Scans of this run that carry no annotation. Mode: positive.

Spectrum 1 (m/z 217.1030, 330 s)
{(184.0706,100.0);(201.1183,90.7);(207.0591,82.7);(165.0902,80.0);(95.0207,74.7);(194.0214,70.7);(169.9970,69.3)}

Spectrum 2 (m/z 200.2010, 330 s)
{(200.2018,100.0);(123.0889,23.9);(174.9545,21.2);(141.9421,19.0);(176.9848,18.6);(74.9284,17.3);(198.0068,17.3);(93.0698,16.3);(162.0648,13.4);(155.9686,10.5)}

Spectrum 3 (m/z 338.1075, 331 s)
{(114.0958,100.0);(338.1094,93.6);(307.9424,66.7);(323.2216,66.7);(295.9840,59.1);(237.2515,55.9);(281.0107,55.9);(205.1157,52.7);(134.9468,51.6);(111.1257,50.5);(319.2834,50.5);(261.0477,47.3);(252.9092,46.3);(296.9869,44.1);(275.1632,38.7);(100.1257,34.4);(239.0184,32.3);(159.0121,22.6);(134.0292,18.3)}

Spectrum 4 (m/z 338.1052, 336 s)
{(129.0480,100.0);(294.2223,97.0);(319.2885,93.9);(338.1091,92.4);(308.1382,77.3);(196.9901,72.8);(303.0784,71.3);(305.1306,68.2);(270.9294,63.7);(278.1293,63.7);(296.1178,60.6);(321.2309,59.1);(328.0036,54.5);(336.2343,44.0);(197.1939,42.4);(267.0627,40.9);(277.1919,37.9);(320.1167,37.9);(235.9736,31.8);(198.0602,22.7)}

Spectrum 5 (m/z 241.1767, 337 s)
{(241.1790,100.0);(107.0399,17.1);(217.9894,15.9);(216.0098,13.3);(222.1414,13.3);(162.9644,12.8);(170.1577,12.6);(223.2004,12.6);(100.0859,11.8);(231.0644,11.4);(229.0774,10.7);(153.0997,10.4);(217.0366,9.7);(218.8766,9.2);(239.1168,7.6);(231.1400,7.3);(235.0642,6.9);(228.1907,6.6);(233.8436,5.5);(131.0928,4.7);(105.1235,3.8)}

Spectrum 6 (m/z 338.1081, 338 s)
{(338.1121,100.0);(303.7464,43.3);(143.9743,37.5);(151.1260,35.7);(336.3396,33.9);(212.8660,32.8);(151.0992,32.2);(171.1419,28.7);(271.9936,25.7);(311.1847,25.7);(319.2742,24.6);(281.0208,24.0);(321.2946,22.2);(327.9708,21.6);(251.0884,19.9);(211.9100,18.7);(270.9880,18.1);(335.9242,14.0);(126.1222,10.5);(135.0068,8.8);(281.0674,6.4)}

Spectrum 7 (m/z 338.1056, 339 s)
{(338.1066,100.0);(263.1073,35.2);(291.0831,34.6);(166.0110,33.5);(296.0968,32.4);(225.1260,31.9);(133.0896,30.8);(249.1800,29.7);(279.7724,29.1);(210.8810,28.6);(218.1390,28.0);(272.8695,26.4);(253.0325,25.8);(309.2729,23.1);(319.2916,23.1);(268.9531,22.5);(201.9168,22.0);(322.2109,19.2);(260.0529,17.6);(297.0656,15.4);(275.9782,14.3);(311.9987,7.7)}

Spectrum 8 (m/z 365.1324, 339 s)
{(277.0161,100.0);(178.0258,76.4);(271.0894,74.1);(363.1649,50.6);(339.0464,49.4);(313.1584,48.3);(303.1714,46.0);(107.9632,44.9);(205.0787,43.8);(169.1220,42.7);(168.9489,41.6);(303.1472,41.6);(313.2077,38.2);(323.2537,35.9);(237.1504,34.8);(325.8860,34.8);(360.8427,31.4);(341.2314,24.7);(175.0071,7.9)}

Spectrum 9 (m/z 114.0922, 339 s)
{(114.0914,100.0);(102.0061,17.1);(101.9339,12.9);(97.0643,2.6)}

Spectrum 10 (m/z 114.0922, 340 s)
{(114.0916,100.0);(74.9370,16.0);(97.0633,12.1);(94.0736,5.0)}

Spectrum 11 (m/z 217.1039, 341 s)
{(217.1047,100.0);(194.9391,53.6);(193.1033,50.7);(176.9586,42.1);(166.1110,39.3);(173.1137,39.3);(204.0609,38.6);(151.9655,27.1);(198.1244,26.4)}

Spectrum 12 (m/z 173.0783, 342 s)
{(173.0779,100.0);(149.9407,97.8);(154.0728,78.9);(158.9996,42.2);(109.1023,12.2)}

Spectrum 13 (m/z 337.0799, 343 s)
{(337.0791,100.0);(319.3343,14.5);(268.9043,12.7);(89.0617,11.6);(82.9459,10.4);(226.0367,10.4);(265.1289,10.4);(312.9159,10.2);(328.3165,9.8);(207.1078,9.6);(149.9869,9.4);(253.9314,9.4);(284.0212,8.9);(319.1780,8.7);(188.9709,8.3);(144.9922,7.5);(128.9553,7.3);(252.0816,6.5);(243.0335,6.4);(207.1850,6.0);(142.0653,3.7);(141.0034,3.5)}

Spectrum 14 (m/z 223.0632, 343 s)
{(223.0650,100.0);(209.0125,77.4);(174.0538,46.6);(181.0602,46.6);(207.0734,45.2);(191.1359,34.9);(207.0327,33.6);(99.0406,32.9);(208.0259,32.2);(163.1091,29.4);(165.9982,28.1);(191.0095,28.1);(179.0006,27.4);(165.0519,22.6);(205.9593,19.9);(186.9977,12.3)}

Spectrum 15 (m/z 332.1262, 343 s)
{(223.0633,100.0);(225.0419,49.4);(299.0579,44.7);(297.0775,33.3);(224.0629,30.4);(209.0462,29.3);(312.0584,27.8);(332.1239,23.1);(298.0822,22.0);(304.1172,22.0);(248.8977,21.6);(283.0237,21.2);(92.0657,20.9);(139.1120,20.5);(301.1052,20.5);(210.0044,20.1);(227.0300,20.1);(261.2148,19.8);(191.9998,19.4);(208.0228,19.0);(229.1255,19.0);(289.1160,18.7)}

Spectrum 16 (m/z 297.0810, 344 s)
{(283.0225,100.0);(266.9993,74.2);(225.0426,55.2);(268.0034,46.6);(281.0558,44.8);(257.2843,43.6);(155.9960,42.9);(105.0135,40.5);(262.2697,38.6);(289.7247,38.0);(265.0328,36.8);(248.9843,36.2);(133.1057,35.0);(274.2078,35.0);(247.0852,33.1);(265.0213,33.1);(297.0795,33.1);(121.0967,31.9);(209.0433,31.9);(211.1005,31.9);(107.0872,31.3);(125.9749,30.1)}

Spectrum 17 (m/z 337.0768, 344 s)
{(337.0762,100.0);(319.2812,22.5);(299.0544,20.9);(181.0491,18.9);(314.1762,15.8);(275.1139,15.3);(217.1011,15.1);(223.0669,13.7);(151.0992,13.4);(301.2572,13.4);(335.3198,13.2);(201.7984,13.0);(144.8128,12.5);(281.0476,12.0);(268.9827,11.0);(154.0359,10.8);(319.7858,9.6);(268.3278,9.4);(335.2125,9.4);(321.8759,8.9);(273.0833,8.4);(207.1050,7.9)}

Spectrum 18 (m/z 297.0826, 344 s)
{(89.0580,100.0);(194.9808,88.7);(236.9403,85.9);(282.0526,84.5);(275.2590,80.3);(196.9900,78.9);(212.9096,76.0);(284.0354,74.7);(283.0250,73.2);(285.0482,73.2);(295.2246,73.2);(255.0383,71.8);(255.8834,70.4);(210.9954,69.0);(269.0088,69.0);(283.7869,69.0);(247.2447,64.8);(267.9978,63.4);(281.0462,63.4);(250.9910,61.9);(265.0134,61.9);(266.0139,61.9)}

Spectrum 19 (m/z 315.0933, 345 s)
{(223.0665,100.0);(225.0405,93.1);(149.0571,70.7);(299.0670,64.2);(300.0646,44.0);(224.0674,40.1);(207.0264,36.2);(226.0429,32.8);(298.2330,29.3);(298.0947,26.3);(265.0198,25.9);(297.1893,25.9);(191.0003,24.1);(216.9488,23.7);(279.2324,22.8);(282.0583,22.0);(280.1818,21.6);(281.0425,21.1);(210.0592,20.7);(169.0395,20.3);(227.0182,20.3);(267.0090,19.4)}

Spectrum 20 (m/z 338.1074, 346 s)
{(125.0352,100.0);(250.9720,100.0);(299.1596,93.7);(315.3224,93.7);(319.2832,93.7);(119.0080,92.2);(207.1222,87.4);(248.9794,85.9);(162.0927,82.8);(195.9340,82.8);(311.1884,81.2);(155.0664,76.5);(164.9244,75.0);(220.0164,75.0);(273.0291,73.4);(217.0748,71.9);(303.1613,70.3);(267.2315,65.6);(283.0406,65.6);(277.1686,64.0);(292.1526,64.0);(245.0709,62.5)}

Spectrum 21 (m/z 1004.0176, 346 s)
{(943.9929,100.0);(641.9236,19.2);(218.0864,16.0);(323.1593,16.0);(698.7993,16.0);(257.0358,15.7);(686.1351,15.4);(718.6442,15.4);(779.3520,15.4);(949.5033,15.1);(630.0974,14.7);(517.0914,14.4);(433.0440,14.1);(482.1148,13.8);(627.9785,13.1);(904.5187,13.1);(648.1183,12.8);(888.0397,12.8);(946.0089,12.8);(384.1867,12.5);(385.1653,12.5);(689.1376,12.2)}

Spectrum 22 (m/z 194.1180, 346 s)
{(135.0439,100.0);(133.9718,97.0);(97.9870,82.1);(177.1147,73.1);(153.9766,68.7);(151.9753,52.2);(167.0681,52.2);(159.0047,44.8)}

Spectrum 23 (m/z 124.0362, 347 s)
{(82.0287,100.0);(83.0582,71.2);(102.1086,24.2)}

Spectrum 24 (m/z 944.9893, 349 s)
{(312.8806,100.0);(723.3033,86.9);(638.0507,82.6);(451.1534,75.3);(510.3774,73.9);(853.7106,73.9);(465.1776,66.6);(608.5236,65.2);(656.9125,65.2);(507.9731,63.8);(515.9749,63.8);(898.1201,63.8);(298.1356,62.3);(912.1565,62.3);(209.1237,59.4);(509.1118,59.4);(598.2547,59.4);(925.9993,59.4);(875.2305,50.7);(313.1655,49.3);(599.1254,47.8);(520.9993,46.3)}

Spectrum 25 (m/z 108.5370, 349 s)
{(98.5118,100.0);(87.0082,55.5);(97.5093,53.8);(98.4854,50.4);(97.9063,22.7)}

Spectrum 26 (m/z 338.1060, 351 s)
{(297.1000,100.0);(277.2082,98.4);(307.0745,98.4);(201.0084,83.6);(278.2185,65.5);(319.1852,65.5);(132.9842,63.9);(308.8850,63.9);(171.1081,62.3);(322.1825,60.6);(261.0317,59.0);(279.0149,57.4);(82.0306,55.7);(338.1092,55.7);(336.1465,50.8);(193.0314,44.3);(227.0810,32.8);(265.1427,29.5)}

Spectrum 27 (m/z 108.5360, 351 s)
{(98.0087,100.0);(104.0360,93.8);(97.0291,91.3);(107.0173,87.5);(96.0584,47.5);(87.0045,41.3)}

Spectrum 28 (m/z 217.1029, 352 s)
{(217.1032,100.0);(144.9994,58.6);(198.9675,54.3);(212.9908,52.6);(194.9946,48.3);(80.9467,35.4);(193.0039,31.0);(199.1218,17.2);(197.0123,11.2)}

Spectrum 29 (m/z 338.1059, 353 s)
{(338.1064,100.0);(319.2884,94.8);(336.1831,76.0);(147.8160,71.9);(303.3240,63.5);(173.0614,61.5);(336.2086,61.5);(328.0862,60.4);(231.1129,57.3);(336.3253,55.2);(258.1046,54.2);(294.2188,53.1);(128.9577,51.0);(225.2068,51.0);(151.0919,47.9);(275.1139,47.9);(294.0960,47.9);(177.1280,45.8);(233.0875,42.7);(168.0356,41.7);(232.9722,37.5);(172.7948,28.1)}

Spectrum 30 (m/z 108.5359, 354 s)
{(98.5115,100.0);(103.6612,30.3);(99.5358,29.1);(77.9980,28.3);(86.9990,27.6);(98.0106,25.2);(97.5148,24.4);(89.5069,18.5);(100.5199,6.3)}

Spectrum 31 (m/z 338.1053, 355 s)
{(161.0011,100.0);(285.0608,93.5);(305.1616,91.8);(255.8642,88.5);(149.0172,78.7);(168.0432,75.4);(116.9717,73.8);(281.8779,65.6);(338.1057,65.6);(315.0117,63.9);(212.9385,60.7);(317.0543,59.0);(273.0930,55.7);(173.1162,54.1);(297.2543,45.9);(222.9689,44.3)}

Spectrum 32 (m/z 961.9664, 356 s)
{(959.9596,100.0);(753.7330,41.4);(496.9897,36.7);(507.4899,36.7);(818.4896,36.7);(511.1912,35.5);(176.0396,33.1);(165.0725,32.5);(861.0806,31.4);(346.9288,30.8);(760.9378,30.8);(120.9962,30.2);(555.8298,29.0);(236.0651,28.4);(241.1099,26.0);(278.2187,26.0);(719.8758,26.0);(312.1465,25.4);(499.2346,25.4);(899.5693,24.9);(275.0216,24.3);(533.1806,24.3)}

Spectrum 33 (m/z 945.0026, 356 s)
{(301.2262,100.0);(703.2311,90.7);(326.1807,85.3);(367.1463,77.4);(171.0614,68.0);(463.9184,60.0);(473.7492,60.0);(380.7617,57.3);(417.0408,56.0);(598.2554,56.0);(856.5948,56.0);(862.2769,56.0);(304.8528,54.7);(458.9693,52.0);(647.3342,49.3);(938.8811,46.7);(926.8958,45.3);(458.2370,44.0);(882.8403,37.3);(609.0148,34.7);(649.3284,34.7);(910.3453,33.3)}

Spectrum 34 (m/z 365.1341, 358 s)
{(218.0102,100.0);(282.2454,98.4);(168.9439,96.8);(157.0606,90.3);(341.2209,83.9);(365.1315,83.9);(308.1382,82.3);(133.0967,80.7);(321.2451,72.6);(363.1958,70.9);(270.9556,69.3);(224.8907,67.7);(301.2711,67.7);(140.9989,66.1);(232.9966,66.1);(263.1109,64.5);(317.9969,62.9);(250.9596,59.7);(319.1429,56.4);(359.2025,51.6);(325.1333,48.4);(340.3659,35.5)}

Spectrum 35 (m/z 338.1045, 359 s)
{(318.3047,100.0);(262.8493,93.8);(255.9530,87.7);(285.1310,86.2);(114.1339,83.1);(140.9278,83.1);(205.1611,80.0);(212.9993,80.0);(305.1717,73.8);(256.9877,69.2);(203.0680,67.7);(237.1778,63.1);(260.1074,61.5);(316.8983,61.5);(293.1010,58.5);(312.9438,56.9);(259.0824,55.4);(195.0888,50.8);(278.0559,46.1);(319.2879,46.1);(319.8956,32.3);(319.3128,29.2)}

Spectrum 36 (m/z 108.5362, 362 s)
{(98.5126,100.0);(92.0943,20.2);(87.6119,16.3);(97.5172,12.9);(99.5794,6.7);(87.6528,4.5)}

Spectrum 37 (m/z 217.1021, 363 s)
{(217.1033,100.0);(146.0904,71.6);(213.9926,56.0);(176.9716,55.0);(176.9954,55.0);(197.0148,44.9);(80.9448,43.1);(193.0229,33.0);(191.0093,31.2);(140.9773,18.3);(82.9440,8.3)}

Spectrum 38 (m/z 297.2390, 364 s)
{(297.2347,100.0);(273.0338,62.5);(185.1861,54.4);(196.9926,53.6);(268.1908,51.8);(232.9446,50.9);(256.2713,50.9);(234.0868,50.0);(263.2395,46.4);(295.1706,45.5);(295.2115,45.5);(275.2093,43.8);(168.0792,37.5);(256.9496,37.5);(256.1281,36.6);(237.2269,33.9);(239.0460,33.0);(113.1359,30.3);(215.0584,29.5);(257.2524,26.8);(255.2286,21.4);(255.2571,11.6)}

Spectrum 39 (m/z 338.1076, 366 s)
{(314.2956,100.0);(140.0725,91.8);(211.0887,91.8);(248.9885,90.5);(142.9646,80.8);(193.0644,80.8);(80.0513,71.2);(133.0826,69.8);(279.2239,69.8);(236.9360,60.3);(282.1780,56.2);(279.0645,54.8);(253.9660,47.9);(216.9544,37.0);(267.0784,35.6);(144.8222,24.7)}

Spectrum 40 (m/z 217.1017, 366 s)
{(217.1006,100.0);(196.0979,66.4);(97.0615,58.8);(175.0017,53.8);(187.9256,53.8);(170.0098,52.9);(173.0774,52.9);(154.9969,47.9);(131.0836,46.2);(110.0678,44.5);(189.1211,42.0);(190.0983,40.3);(153.0897,37.0);(193.9326,27.7);(211.9677,20.2)}

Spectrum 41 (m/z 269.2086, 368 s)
{(269.2062,100.0);(168.9644,26.9);(251.1954,23.7);(233.2421,23.0);(247.0788,23.0);(125.0551,21.8);(186.0474,21.4);(208.1302,21.0);(191.1496,18.7);(220.0132,18.7);(147.8086,17.9);(83.0853,16.7);(197.1489,16.3);(253.1558,15.2);(262.8977,12.8);(207.0219,11.7);(211.1091,10.9);(175.0228,10.1);(215.1808,9.7)}

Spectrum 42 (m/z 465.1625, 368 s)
{(465.1610,100.0);(321.0024,23.2);(454.1563,22.4);(304.8733,20.6);(407.3142,19.5);(262.9171,19.1);(226.9431,18.8);(463.1946,18.8);(229.9446,17.7);(339.2148,17.7);(389.1232,16.2);(324.9894,14.7);(300.0849,13.6);(304.2488,13.6);(442.1922,13.2);(410.1636,12.1);(362.9074,11.4);(420.2006,11.4);(345.2864,9.6);(359.2396,9.2);(400.2679,6.2);(411.0861,5.5)}

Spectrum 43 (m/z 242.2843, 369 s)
{(225.1826,100.0);(201.2310,89.4);(223.1409,87.2);(197.9312,78.7);(160.9657,66.0);(181.0810,66.0);(200.1974,66.0);(153.0873,63.8);(205.0274,46.8)}

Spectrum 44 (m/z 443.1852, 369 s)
{(387.1180,100.0);(342.1353,46.2);(331.0393,44.5);(388.1237,38.2);(389.1232,37.6);(403.6675,37.6);(387.1963,37.0);(236.1045,36.4);(403.3680,33.5);(425.3424,33.5);(177.0590,32.4);(358.9683,31.2);(325.2798,30.6);(365.0767,30.1);(409.8899,30.1);(295.2149,29.5);(275.0708,28.3);(99.0405,27.7);(388.3432,27.2);(441.2902,27.2);(187.0302,26.0);(148.1206,25.4)}

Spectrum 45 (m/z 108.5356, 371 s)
{(98.5121,100.0);(87.0033,62.6)}

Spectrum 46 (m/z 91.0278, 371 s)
{(88.0247,100.0)}

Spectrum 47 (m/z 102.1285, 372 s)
{(88.0247,100.0);(79.0169,64.1);(82.0251,41.1);(91.0292,35.4);(97.0269,34.9);(102.1287,25.0)}

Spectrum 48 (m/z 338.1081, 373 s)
{(338.1053,100.0);(221.0998,46.1);(322.2469,44.1);(295.9910,38.3);(129.0683,36.4);(292.8632,36.4);(310.0916,35.7);(83.0292,35.1);(222.1267,33.8);(234.9394,33.1);(99.1138,32.5);(322.1291,31.2);(237.0159,29.2);(219.1062,28.6);(320.2765,26.6);(140.9964,26.0);(335.9206,26.0);(224.7415,21.4);(197.0011,19.5);(319.2705,19.5);(334.8867,18.8);(296.0389,16.2)}

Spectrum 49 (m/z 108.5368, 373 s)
{(98.5125,100.0);(86.5083,67.2);(98.0146,52.6);(105.0319,50.9);(98.6059,16.4)}

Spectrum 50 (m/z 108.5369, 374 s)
{(98.5153,100.0);(89.5057,54.6);(98.0067,46.5);(97.5152,44.2);(92.0048,28.5);(92.7461,25.0);(99.4942,8.1)}

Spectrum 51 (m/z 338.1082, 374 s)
{(325.8073,100.0);(125.0352,94.3);(197.8251,82.9);(205.0162,80.0);(142.8412,78.6);(313.2150,71.4);(332.2327,70.0);(233.0996,67.1);(278.9320,65.7);(303.1370,65.7);(315.2659,65.7);(262.9817,62.9);(314.0599,55.7);(321.2128,48.6);(334.1450,38.6);(313.2502,25.7)}

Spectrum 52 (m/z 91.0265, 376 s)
{(88.0236,100.0);(88.1168,16.8)}

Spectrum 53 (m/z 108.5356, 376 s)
{(87.0025,100.0);(81.0469,89.7);(90.9457,70.6);(96.0115,27.9)}

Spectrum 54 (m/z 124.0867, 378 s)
{(124.0854,100.0);(82.0288,40.9);(100.0322,34.4);(92.9433,30.6);(84.0558,26.9);(97.0389,22.0);(113.0979,19.9)}

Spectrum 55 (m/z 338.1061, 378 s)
{(168.0458,100.0);(223.1945,81.9);(299.1698,78.3);(264.0692,71.0);(335.8878,68.7);(169.0317,67.4);(173.9595,63.8);(210.8638,62.6);(101.0608,61.4);(205.0361,61.4);(298.9464,61.4);(257.2430,55.4);(171.1472,51.8);(310.9113,49.4);(241.0419,47.0);(336.2049,47.0);(263.1655,45.8);(271.8167,45.8);(89.0393,44.6);(247.0884,38.5);(321.2093,37.4)}

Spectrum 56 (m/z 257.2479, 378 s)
{(215.1081,100.0);(232.9448,96.8);(239.1523,96.8);(132.9842,90.3);(243.0615,90.3);(236.9210,82.3);(211.9621,80.7);(125.0930,72.6);(209.0261,72.6);(257.2493,67.7);(196.2262,66.1);(239.0216,59.7);(191.0068,35.5)}

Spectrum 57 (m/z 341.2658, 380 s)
{(341.2692,100.0);(234.1050,35.7);(185.1239,31.8);(229.1735,28.6);(324.1764,28.6);(222.8975,27.9);(203.0482,26.6);(339.2477,26.6);(261.9316,25.3);(125.0351,24.7);(163.0709,24.0);(327.9598,23.4);(302.9291,22.1)}

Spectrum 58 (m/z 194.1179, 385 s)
{(117.0791,100.0);(134.9974,94.9);(170.9415,82.8);(136.0713,79.3);(190.9763,58.6)}

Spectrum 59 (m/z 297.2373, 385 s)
{(239.2395,100.0);(109.1063,58.0);(125.0350,54.8);(234.8750,50.8);(158.0284,45.2);(267.9041,43.7);(257.2475,42.8);(279.2304,34.9);(159.0220,34.1);(257.9030,32.5);(260.0880,32.5);(169.0521,26.2);(173.0219,25.4);(248.9978,22.2)}

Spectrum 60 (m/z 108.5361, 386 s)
{(98.5126,100.0);(97.5112,30.9);(90.9513,29.1)}

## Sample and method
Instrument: maXis
Run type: blank
Method: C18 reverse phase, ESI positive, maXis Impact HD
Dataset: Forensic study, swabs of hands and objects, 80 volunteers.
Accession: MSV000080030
